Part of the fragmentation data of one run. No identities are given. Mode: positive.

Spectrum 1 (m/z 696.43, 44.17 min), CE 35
(371.38 163)|(397.37 76)|(622.34 228)|(679.35 1000)|(681.33 262)

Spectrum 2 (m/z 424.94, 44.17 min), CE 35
(315.30 157)|(365.47 158)|(379.13 178)|(407.49 1000)

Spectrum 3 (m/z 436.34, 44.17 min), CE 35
(262.35 76)|(337.24 260)|(391.19 1000)

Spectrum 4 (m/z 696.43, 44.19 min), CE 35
(303.75 44)|(309.31 116)|(313.13 150)|(397.18 138)|(439.18 57)|(441.35 72)|(462.22 48)|(485.45 61)|(678.85 519)|(679.52 1000)

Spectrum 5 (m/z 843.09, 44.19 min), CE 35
(231.76 352)|(744.62 1000)

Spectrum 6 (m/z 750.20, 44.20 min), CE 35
(236.78 196)|(319.12 499)|(632.36 1000)

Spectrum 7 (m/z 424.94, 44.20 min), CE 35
(224.54 1000)

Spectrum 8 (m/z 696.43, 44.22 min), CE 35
(503.58 149)|(535.38 201)|(679.35 1000)

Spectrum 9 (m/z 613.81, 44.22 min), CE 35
(458.99 572)|(470.12 442)|(499.57 318)|(576.08 1000)

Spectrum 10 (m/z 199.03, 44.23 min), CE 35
(82.69 200)|(84.95 236)|(95.16 180)|(96.98 93)|(110.78 330)|(114.06 122)|(121.07 271)|(129.05 220)|(138.21 200)|(152.74 427)|
(157.20 500)|(158.01 927)|(180.92 1000)

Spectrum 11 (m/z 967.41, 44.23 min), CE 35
(912.52 1000)

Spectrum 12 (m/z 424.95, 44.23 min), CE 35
(379.59 1000)|(383.90 594)

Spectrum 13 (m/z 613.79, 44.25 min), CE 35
(223.10 194)|(495.72 218)|(537.29 655)|(567.08 447)|(585.14 1000)|(612.04 633)

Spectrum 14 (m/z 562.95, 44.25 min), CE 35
(221.62 1000)|(497.84 114)

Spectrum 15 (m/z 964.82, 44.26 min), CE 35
(571.75 1000)

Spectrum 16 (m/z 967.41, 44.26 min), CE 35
(273.27 1000)|(431.60 714)

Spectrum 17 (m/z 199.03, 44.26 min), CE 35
(71.11 122)|(82.96 170)|(95.04 77)|(95.97 132)|(111.02 704)|(157.98 1000)|(158.88 181)|(171.20 77)|(175.83 591)|(180.94 801)

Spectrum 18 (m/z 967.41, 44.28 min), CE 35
(341.49 1000)

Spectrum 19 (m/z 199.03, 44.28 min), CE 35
(82.95 137)|(96.74 1000)|(104.92 287)|(108.16 286)|(113.28 327)|(135.03 407)|(138.99 518)|(157.82 117)|(163.28 98)|(171.23 551)|
(181.13 425)

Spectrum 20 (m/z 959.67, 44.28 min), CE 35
(681.23 580)|(853.99 1000)

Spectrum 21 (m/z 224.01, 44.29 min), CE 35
(178.28 107)|(179.83 208)|(182.89 1000)|(200.14 174)|(200.76 193)|(206.29 140)|(207.11 709)

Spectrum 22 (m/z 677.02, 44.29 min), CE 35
(586.84 1000)

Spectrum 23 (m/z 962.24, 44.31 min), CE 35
(933.24 1000)

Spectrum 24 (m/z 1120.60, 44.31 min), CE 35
(778.09 1000)

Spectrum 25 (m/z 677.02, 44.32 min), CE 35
(326.09 625)|(655.72 1000)

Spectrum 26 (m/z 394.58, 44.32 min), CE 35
(197.08 652)|(204.98 429)|(288.99 167)|(303.02 771)|(313.09 203)|(331.15 213)|(338.99 515)|(367.20 375)|(375.63 1000)

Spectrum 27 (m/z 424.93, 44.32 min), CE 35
(128.82 141)|(174.16 252)|(262.91 357)|(319.47 313)|(365.47 117)|(393.58 1000)|(406.50 417)|(407.18 302)

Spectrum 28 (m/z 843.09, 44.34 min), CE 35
(288.97 985)|(677.37 378)|(695.68 318)|(747.09 690)|(781.29 1000)|(825.22 474)

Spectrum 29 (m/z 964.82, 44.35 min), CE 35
(892.72 259)|(937.15 1000)

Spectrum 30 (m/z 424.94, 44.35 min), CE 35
(288.98 492)|(321.78 385)|(330.95 299)|(361.01 1000)|(365.11 907)|(405.36 567)|(406.36 784)

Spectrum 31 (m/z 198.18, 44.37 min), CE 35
(65.23 131)|(67.09 248)|(68.85 759)|(72.03 156)|(78.78 107)|(80.91 754)|(83.10 821)|(83.75 230)|(84.90 107)|(92.75 246)|
(95.00 233)|(97.13 535)|(100.22 306)|(106.82 892)|(110.98 279)|(114.00 371)|(120.90 904)|(123.12 305)|(127.85 180)|(138.91 293)|
(156.90 1000)|(163.41 107)|(177.40 345)|(180.04 902)

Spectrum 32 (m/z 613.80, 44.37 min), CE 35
(577.78 1000)|(600.03 630)

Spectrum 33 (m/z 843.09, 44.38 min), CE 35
(595.96 1000)|(834.24 226)

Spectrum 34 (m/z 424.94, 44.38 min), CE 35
(227.27 645)|(239.22 1000)|(315.72 250)|(338.84 188)|(407.38 336)

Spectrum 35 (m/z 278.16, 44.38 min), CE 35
(178.32 63)|(186.87 107)|(221.63 91)|(229.10 126)|(236.58 752)|(242.65 1000)|(247.14 259)|(257.71 202)|(260.17 161)

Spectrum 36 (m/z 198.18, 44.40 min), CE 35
(66.96 357)|(68.99 201)|(81.14 192)|(83.06 94)|(83.99 174)|(89.29 192)|(92.90 237)|(95.03 404)|(96.94 155)|(111.12 103)|
(114.10 538)|(121.12 149)|(124.12 408)|(125.08 456)|(128.16 1000)|(135.04 165)|(136.88 565)|(138.98 146)|(139.85 115)|(149.09 86)|
(156.96 261)|(179.96 424)

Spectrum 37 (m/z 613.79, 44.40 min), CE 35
(486.39 1000)|(500.18 339)|(567.15 305)

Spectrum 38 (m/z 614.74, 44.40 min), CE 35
(480.86 1000)

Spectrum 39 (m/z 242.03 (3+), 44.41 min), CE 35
(120.04 90)|(200.90 1000)|(209.91 163)|(210.89 161)|(215.60 145)|(223.97 209)|(224.83 197)|(248.46 70)|(309.31 198)

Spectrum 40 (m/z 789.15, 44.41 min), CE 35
(666.64 654)|(727.89 1000)

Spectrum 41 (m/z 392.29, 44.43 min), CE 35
(148.87 602)|(149.97 1000)|(166.89 86)|(258.24 135)|(261.92 742)|(278.64 221)|(280.23 277)|(290.33 135)|(328.96 174)|(344.27 79)|
(347.64 119)|(351.25 498)|(374.36 258)

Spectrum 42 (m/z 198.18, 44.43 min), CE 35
(69.02 297)|(83.01 205)|(94.87 201)|(96.99 1000)|(100.02 554)|(110.80 726)|(121.08 283)|(128.38 115)|(140.74 130)|(157.00 244)|
(163.12 115)|(180.02 176)

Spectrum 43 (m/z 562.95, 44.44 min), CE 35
(327.21 1000)|(528.55 222)|(551.32 308)

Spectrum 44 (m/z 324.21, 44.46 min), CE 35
(268.18 1000)

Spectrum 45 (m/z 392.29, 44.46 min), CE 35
(149.15 1000)|(150.11 287)|(258.22 137)|(278.82 739)|(279.95 498)|(302.59 302)|(325.02 185)|(332.92 354)|(343.22 232)|(347.24 327)|
(368.34 125)

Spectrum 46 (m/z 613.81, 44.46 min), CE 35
(197.74 81)|(604.80 1000)

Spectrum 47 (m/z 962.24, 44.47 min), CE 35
(265.48 740)|(310.65 1000)|(925.06 345)

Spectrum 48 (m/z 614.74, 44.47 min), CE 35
(170.21 399)|(597.26 1000)

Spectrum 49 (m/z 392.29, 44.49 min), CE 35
(167.08 579)|(305.39 1000)

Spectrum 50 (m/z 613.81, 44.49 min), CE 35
(161.13 206)|(343.66 552)|(376.39 193)|(474.44 1000)|(479.05 114)|(565.01 193)

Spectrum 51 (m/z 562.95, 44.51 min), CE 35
(178.06 289)|(260.88 345)|(544.95 1000)

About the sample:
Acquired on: LTQ-FT (Thermo Fisher Scientific)
This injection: blank injection
Title: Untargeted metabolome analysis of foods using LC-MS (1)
